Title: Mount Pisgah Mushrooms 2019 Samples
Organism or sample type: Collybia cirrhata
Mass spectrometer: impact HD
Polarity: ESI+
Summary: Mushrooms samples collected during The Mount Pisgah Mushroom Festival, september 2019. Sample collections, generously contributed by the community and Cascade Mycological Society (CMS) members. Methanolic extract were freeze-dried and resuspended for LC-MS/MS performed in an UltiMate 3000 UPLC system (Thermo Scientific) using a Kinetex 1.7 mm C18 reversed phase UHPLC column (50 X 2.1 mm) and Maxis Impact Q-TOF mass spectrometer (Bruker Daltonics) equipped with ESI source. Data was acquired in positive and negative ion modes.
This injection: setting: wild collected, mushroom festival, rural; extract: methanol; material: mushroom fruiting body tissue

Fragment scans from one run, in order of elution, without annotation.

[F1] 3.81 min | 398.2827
182.1344 ... 100, 398.2839 ... 59, 183.1374 ... 11, 293.2005 ... 5, 387.1968 ... 5, 369.1835 ... 4, 154.1367 ... 4, 109.0741 ... 4, 184.1479 ... 3, 139.0867 ... 3, 351.1749 ... 3, 107.0595 ... 3, 396.2269 ... 3, 125.0712 ... 3, 70.0346 ... 3, 338.2599 ... 2, 396.2666 ... 2, 151.0893 ... 2, 95.0566 ... 2, 155.0848 ... 2, 119.0591 ... 2, 285.1440 ... 2, 200.1441 ... 2, 284.1770 ... 2, 149.0749 ... 2, 166.0984 ... 2, 333.1701 ... 2, 153.0695 ... 2

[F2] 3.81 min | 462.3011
230.1495 ... 100, 132.0774 ... 72, 384.2570 ... 53, 150.0547 ... 47, 462.3014 ... 42, 86.0662 ... 35, 174.0918 ... 32, 311.2348 ... 23, 128.0823 ... 22, 251.2095 ... 20, 428.2482 ... 17, 134.0575 ... 16, 385.2586 ... 15, 133.0780 ... 15, 231.1534 ... 15, 400.2543 ... 15, 387.1975 ... 14, 277.2040 ... 14, 295.2030 ... 13, 369.1859 ... 12, 293.1969 ... 11, 389.2420 ... 10, 460.2802 ... 10, 459.3019 ... 10, 460.3120 ... 10, 234.1814 ... 9, 192.1548 ... 9, 442.2757 ... 9

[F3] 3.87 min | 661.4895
155.0842 ... 100, 173.0962 ... 64, 277.2031 ... 45, 353.2202 ... 39, 295.2154 ... 34, 109.0734 ... 20, 659.3620 ... 17, 195.1196 ... 13, 354.2246 ... 13, 156.0876 ... 12, 278.2050 ... 11, 174.1007 ... 9, 149.1098 ... 8, 293.1971 ... 8, 296.2157 ... 8, 351.2043 ... 7, 171.0802 ... 7, 125.0695 ... 6, 151.0913 ... 6, 189.0963 ... 6, 658.3848 ... 6, 161.1096 ... 6, 137.0735 ... 5, 111.0534 ... 5, 259.1913 ... 5, 95.0564 ... 5, 369.1871 ... 5, 139.0901 ... 5

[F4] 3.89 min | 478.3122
120.0551 ... 100, 321.2313 ... 54, 166.0645 ... 32, 475.2620 ... 13, 322.2342 ... 13, 179.1230 ... 11, 400.2386 ... 7, 121.0580 ... 7, 265.1655 ... 6, 476.2692 ... 6, 436.2572 ... 6, 277.2012 ... 5, 150.0564 ... 5, 172.1114 ... 5, 476.3162 ... 4, 424.2960 ... 4, 161.1109 ... 4, 293.1997 ... 4, 103.0261 ... 4, 167.0690 ... 4, 151.0892 ... 3, 319.1692 ... 3, 133.0774 ... 3, 149.0367 ... 3, 131.0238 ... 3, 119.0589 ... 3, 191.0874 ... 3, 402.2595 ... 3

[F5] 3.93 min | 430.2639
386.2721 ... 100, 387.2757 ... 28, 368.2609 ... 14, 244.1654 ... 8, 304.2154 ... 8, 292.2147 ... 6, 232.1644 ... 6, 430.2638 ... 6, 95.0316 ... 6, 350.2492 ... 4, 188.0988 ... 4, 388.2794 ... 4, 369.2643 ... 4, 330.2073 ... 4, 150.1048 ... 4, 174.0818 ... 3, 230.1481 ... 3, 236.1484 ... 3, 242.1496 ... 3, 412.2526 ... 3, 384.2556 ... 3, 300.1950 ... 2, 162.1060 ... 2, 305.2193 ... 2, 318.2079 ... 2, 248.1495 ... 2, 245.1683 ... 2, 340.2650 ... 2

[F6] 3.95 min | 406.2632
355.2290 ... 100, 373.2401 ... 50, 327.2336 ... 19, 356.2312 ... 19, 337.2162 ... 13, 406.2585 ... 9, 94.9950 ... 9, 374.2435 ... 9, 113.0078 ... 8, 292.2132 ... 8, 346.2622 ... 8, 147.0327 ... 7, 388.2518 ... 7, 219.1317 ... 6, 217.1168 ... 6, 161.0502 ... 6, 231.1320 ... 5, 345.2435 ... 5, 257.1531 ... 4, 347.2632 ... 4, 137.0223 ... 4, 245.1135 ... 4, 229.1182 ... 3, 243.1320 ... 3, 309.2215 ... 3, 135.0302 ... 3, 391.2467 ... 3, 207.0954 ... 3

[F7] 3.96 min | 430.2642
386.2726 ... 100, 387.2750 ... 26, 368.2614 ... 16, 95.0320 ... 9, 244.1647 ... 9, 304.2164 ... 8, 292.2141 ... 7, 430.2658 ... 7, 384.2567 ... 6, 232.1649 ... 6, 150.1047 ... 5, 230.1494 ... 5, 388.2804 ... 5, 242.1494 ... 4, 174.0818 ... 4, 369.2632 ... 4, 188.0984 ... 4, 330.2094 ... 3, 350.2496 ... 3, 162.1057 ... 3, 300.1945 ... 3, 428.2672 ... 3, 236.1487 ... 3, 427.2610 ... 3, 256.0851 ... 2, 305.2180 ... 2, 369.1845 ... 2, 412.2495 ... 2

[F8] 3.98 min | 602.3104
455.2520 ... 100, 456.2555 ... 28, 344.1305 ... 27, 242.1059 ... 19, 352.2212 ... 16, 277.2031 ... 15, 527.2756 ... 10, 295.2150 ... 9, 345.1360 ... 8, 457.2539 ... 8, 370.2323 ... 5, 137.1086 ... 5, 353.2190 ... 5, 231.0272 ... 5, 326.2052 ... 5, 335.1936 ... 4, 602.3106 ... 4, 249.2062 ... 4, 528.2795 ... 4, 243.1088 ... 3, 224.0937 ... 3, 278.2064 ... 3, 325.2094 ... 3, 309.1786 ... 3, 95.0567 ... 2, 137.0724 ... 2, 409.2451 ... 2, 233.0428 ... 2

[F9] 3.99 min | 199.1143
165.0328 ... 100, 166.0359 ... 11, 109.0367 ... 11, 125.0346 ... 5, 111.0166 ... 5, 95.0305 ... 4, 81.0404 ... 4, 137.0353 ... 4, 107.0581 ... 3, 79.0239 ... 3, 135.0559 ... 3, 91.0240 ... 2, 82.9822 ... 2, 167.0384 ... 2, 100.0454 ... 2, 110.0409 ... 2, 107.0230 ... 2, 97.0357 ... 1, 105.0433 ... 1, 121.0382 ... 1, 94.0117 ... 1, 119.0594 ... 1, 145.0781 ... 1

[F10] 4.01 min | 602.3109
455.2528 ... 100, 456.2567 ... 31, 352.2215 ... 19, 527.2754 ... 11, 309.1781 ... 11, 353.2208 ... 10, 231.0267 ... 9, 344.1323 ... 9, 326.2049 ... 8, 457.2544 ... 8, 277.2034 ... 8, 293.1989 ... 8, 242.1061 ... 6, 370.2336 ... 5, 335.1955 ... 5, 409.2470 ... 4, 295.2140 ... 4, 602.3073 ... 4, 151.0888 ... 3, 162.0006 ... 3, 528.2769 ... 3, 334.2120 ... 3, 197.0801 ... 3, 310.1819 ... 3, 308.1926 ... 3, 139.0875 ... 3, 354.2225 ... 3, 437.2426 ... 2

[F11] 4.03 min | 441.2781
441.2762 ... 100, 380.3084 ... 68, 86.0666 ... 39, 426.3145 ... 31, 109.0737 ... 26, 119.0590 ... 22, 311.2320 ... 21, 439.2892 ... 20, 145.0765 ... 20, 95.0558 ... 20, 250.1633 ... 20, 121.0749 ... 20, 158.0939 ... 19, 398.2734 ... 18, 132.0782 ... 18, 422.2675 ... 17, 407.2831 ... 17, 93.0407 ... 17, 283.1568 ... 17, 421.2640 ... 17, 265.1444 ... 16, 277.2021 ... 16, 268.1764 ... 16, 97.0730 ... 16, 150.0556 ... 15, 133.0773 ... 15, 198.1676 ... 15, 155.0819 ... 15

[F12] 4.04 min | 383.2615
383.2613 ... 100, 173.0865 ... 16, 285.1473 ... 11, 182.1342 ... 9, 198.0964 ... 8, 213.1210 ... 8, 286.1512 ... 3, 174.0914 ... 3, 365.2508 ... 2, 199.1024 ... 2, 211.1057 ... 2, 214.1255 ... 2, 212.1132 ... 2, 225.1219 ... 2, 161.0856 ... 2, 267.1353 ... 1, 227.1382 ... 1, 185.0881 ... 1, 269.1867 ... 1, 239.1390 ... 1, 187.1041 ... 1, 183.1388 ... 1, 200.1099 ... 1, 287.1595 ... 1, 282.1955 ... 1, 226.1266 ... 1, 366.2546 ... 1, 241.1548 ... 1

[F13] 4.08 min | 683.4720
353.2203 ... 100, 354.2242 ... 23, 351.2046 ... 15, 335.2097 ... 6, 355.2253 ... 4, 352.2069 ... 3, 369.1869 ... 2, 387.1988 ... 2, 336.2123 ... 1, 377.2591 ... 1, 681.4288 ... 1

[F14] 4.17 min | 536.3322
184.0534 ... 100, 104.0794 ... 17, 518.3203 ... 17, 185.0568 ... 7, 519.3239 ... 6, 124.9743 ... 5, 86.0668 ... 4, 500.3106 ... 2, 258.0952 ... 2, 186.0584 ... 1, 335.2478 ... 1, 520.3260 ... 1, 533.3064 ... 1

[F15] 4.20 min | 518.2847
303.2198 ... 100, 475.2409 ... 92, 377.2603 ... 88, 457.2295 ... 39, 455.2112 ... 27, 378.2638 ... 26, 476.2447 ... 26, 179.1227 ... 26, 304.2234 ... 25, 346.2653 ... 21, 321.2321 ... 15, 175.1270 ... 15, 518.2856 ... 14, 359.2481 ... 13, 205.1405 ... 11, 458.2335 ... 10, 275.2236 ... 10, 184.0530 ... 9, 173.0003 ... 8, 395.2714 ... 8, 216.0454 ... 8, 456.2142 ... 6, 98.9557 ... 6, 265.1664 ... 5, 500.2770 ... 5, 347.2686 ... 5, 477.2473 ... 5, 335.2470 ... 5

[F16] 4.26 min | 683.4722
353.2205 ... 100, 335.2093 ... 22, 354.2238 ... 22, 336.2125 ... 5, 355.2270 ... 3, 295.2142 ... 2, 383.2326 ... 2, 351.2034 ... 1

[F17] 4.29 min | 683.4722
353.2205 ... 100, 335.2092 ... 23, 354.2240 ... 22, 336.2126 ... 5, 355.2272 ... 3, 295.2144 ... 2, 351.2047 ... 2, 383.2329 ... 2

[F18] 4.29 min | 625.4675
295.2146 ... 100, 622.0285 ... 74, 277.2026 ... 37, 296.2181 ... 21, 623.0309 ... 19, 249.2058 ... 16, 293.1991 ... 13, 540.0026 ... 10, 137.0722 ... 10, 278.2068 ... 7, 571.3165 ... 7, 139.0882 ... 7, 353.2211 ... 7, 588.3435 ... 6, 181.1021 ... 6, 275.1867 ... 6, 121.0753 ... 5, 259.1920 ... 5, 171.0802 ... 4, 606.3532 ... 4, 231.1952 ... 4, 279.2166 ... 4, 477.9863 ... 4, 297.2234 ... 3, 135.0925 ... 3, 109.0743 ... 3, 313.2257 ... 3, 95.0570 ... 3

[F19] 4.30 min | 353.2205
353.2197 ... 100, 335.2091 ... 89, 336.2116 ... 16, 351.2036 ... 7, 351.1759 ... 6, 292.2143 ... 3, 333.1645 ... 3, 119.0592 ... 2, 179.1211 ... 2, 133.0775 ... 2, 135.0569 ... 2, 137.0350 ... 2, 107.0585 ... 2, 273.0905 ... 2, 337.2132 ... 2, 109.0746 ... 2, 147.0935 ... 2, 150.1044 ... 2, 171.0947 ... 2, 105.0432 ... 1, 121.0756 ... 1, 149.1097 ... 1, 109.0392 ... 1, 95.0566 ... 1, 247.0675 ... 1, 178.1023 ... 1, 107.0237 ... 1, 145.0782 ... 1

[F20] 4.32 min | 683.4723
353.2204 ... 100, 335.2088 ... 26, 354.2242 ... 21, 351.2042 ... 17, 383.2318 ... 8, 336.2116 ... 5, 367.2357 ... 4, 352.2070 ... 4, 355.2288 ... 3, 369.1854 ... 3, 321.1552 ... 3, 365.2192 ... 2, 377.2207 ... 2, 293.1974 ... 2, 295.2130 ... 2, 337.2255 ... 2, 384.2363 ... 2, 355.1812 ... 1, 387.1964 ... 1, 333.1935 ... 1, 681.3734 ... 1, 375.2063 ... 1, 368.2384 ... 1

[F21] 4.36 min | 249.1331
137.0351 ... 100, 81.0402 ... 18, 109.0375 ... 18, 138.0386 ... 9, 119.0601 ... 8, 125.0350 ... 8, 151.0516 ... 7, 109.0737 ... 7, 79.0248 ... 6, 91.0257 ... 6, 133.0749 ... 5, 147.0905 ... 5, 93.0416 ... 4, 111.0169 ... 4, 95.0557 ... 4, 121.0726 ... 4, 107.0572 ... 4, 98.9549 ... 3, 137.0702 ... 3, 105.0423 ... 3, 143.0621 ... 3, 131.0610 ... 2, 198.0853 ... 2, 145.0719 ... 2, 161.1083 ... 2, 170.0919 ... 2, 124.0168 ... 2, 185.1095 ... 2

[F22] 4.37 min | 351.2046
351.2060 ... 100, 119.0592 ... 24, 147.0941 ... 23, 107.0578 ... 21, 105.0415 ... 15, 333.1663 ... 14, 81.0388 ... 14, 161.1089 ... 14, 181.1032 ... 14, 159.0965 ... 13, 95.0580 ... 13, 143.0614 ... 13, 195.1208 ... 12, 135.0916 ... 12, 333.1919 ... 12, 131.0604 ... 12, 335.2094 ... 12, 133.0776 ... 11, 259.1894 ... 11, 123.0560 ... 10, 349.1902 ... 10, 349.1586 ... 10, 93.0412 ... 10, 135.0573 ... 9, 173.1128 ... 9, 123.0902 ... 9, 151.0889 ... 9, 121.0749 ... 8

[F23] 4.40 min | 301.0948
286.0715 ... 100, 301.0944 ... 66, 257.0648 ... 19, 287.0732 ... 13, 243.0502 ... 12, 213.0716 ... 10, 271.0482 ... 9, 145.0772 ... 9, 149.0732 ... 5, 256.0558 ... 5, 215.0558 ... 5, 107.0574 ... 4, 258.0787 ... 3, 214.0784 ... 3, 161.0704 ... 3, 79.0220 ... 3, 183.0596 ... 3, 105.0412 ... 3, 171.0558 ... 3, 109.0726 ... 3, 199.1289 ... 3, 157.0771 ... 3, 211.0212 ... 3, 285.0662 ... 3, 143.0644 ... 2, 169.0808 ... 2, 201.0801 ... 2, 131.0597 ... 2

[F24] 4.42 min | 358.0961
326.0684 ... 100, 196.9809 ... 37, 280.0636 ... 37, 328.0645 ... 25, 342.1868 ... 14, 198.9781 ... 13, 327.0726 ... 12, 282.0593 ... 10, 281.0642 ... 9, 84.0508 ... 8, 212.9750 ... 7, 343.1882 ... 7, 211.9928 ... 7, 142.1373 ... 6, 107.0575 ... 6, 86.0657 ... 6, 278.2377 ... 5, 119.0585 ... 5, 197.9876 ... 5, 109.0748 ... 5, 163.0889 ... 5, 157.0780 ... 4, 139.0897 ... 4, 243.1303 ... 4, 147.0931 ... 4, 95.0556 ... 4, 339.1809 ... 4, 81.0399 ... 4

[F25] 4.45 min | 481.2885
481.2883 ... 100, 479.2735 ... 2, 478.3513 ... 1, 479.3513 ... 1, 81.0387 ... 1

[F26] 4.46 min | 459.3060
457.2148 ... 100, 225.1098 ... 29, 81.0396 ... 24, 165.1420 ... 21, 397.1914 ... 18, 145.0777 ... 16, 95.0569 ... 15, 243.1231 ... 14, 367.1793 ... 14, 423.2803 ... 12, 109.0742 ... 12, 215.1259 ... 10, 261.1345 ... 10, 173.0752 ... 9, 413.2980 ... 9, 425.2994 ... 8, 71.0534 ... 8, 197.1136 ... 8, 163.1262 ... 8, 414.3017 ... 7, 213.1090 ... 7, 107.0581 ... 7, 441.2937 ... 6, 457.3362 ... 6, 185.0779 ... 6, 395.2885 ... 6, 443.3110 ... 6, 398.1945 ... 6

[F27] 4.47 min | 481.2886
481.2887 ... 100, 479.2738 ... 62, 383.2250 ... 16, 369.2188 ... 14, 478.3518 ... 13, 335.2111 ... 13, 172.1115 ... 11, 479.3524 ... 11, 137.0215 ... 10, 137.0734 ... 10, 415.2320 ... 10, 397.2175 ... 10, 184.0515 ... 9, 81.0397 ... 9, 393.1950 ... 9, 165.1433 ... 8, 166.0652 ... 8, 396.2338 ... 8, 95.0572 ... 7, 121.0748 ... 7, 283.1610 ... 7, 461.3079 ... 7, 231.1079 ... 7, 351.1802 ... 7, 414.2429 ... 7, 243.1333 ... 6, 282.1110 ... 6, 277.2045 ... 6

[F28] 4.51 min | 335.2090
335.2090 ... 100, 333.1917 ... 12, 259.0716 ... 4, 95.0568 ... 4, 121.0743 ... 4, 81.0392 ... 3, 229.0581 ... 3, 195.0831 ... 3, 247.0705 ... 3, 149.0737 ... 3, 107.0580 ... 3, 199.0469 ... 3, 241.0616 ... 3, 109.0736 ... 2, 280.2222 ... 2, 135.0553 ... 2, 317.1935 ... 2, 179.1215 ... 2, 133.0748 ... 2, 123.0548 ... 2, 123.0890 ... 2, 159.0951 ... 2, 91.0247 ... 2, 319.2162 ... 2, 296.2497 ... 2, 135.0904 ... 2, 69.0372 ... 2, 108.0623 ... 2

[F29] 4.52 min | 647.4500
335.2091 ... 100, 337.2247 ... 92, 336.2124 ... 18, 333.1932 ... 14, 338.2287 ... 12, 331.1772 ... 5, 279.2184 ... 3, 334.1971 ... 3, 277.2024 ... 2, 297.2298 ... 2, 295.2140 ... 2, 332.1809 ... 1

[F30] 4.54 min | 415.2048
119.0595 ... 100, 135.0560 ... 17, 120.0629 ... 12, 107.0582 ... 11, 91.0251 ... 4, 133.0403 ... 3, 117.0435 ... 2, 136.0594 ... 2, 104.0344 ... 1, 129.0294 ... 1, 108.0620 ... 1
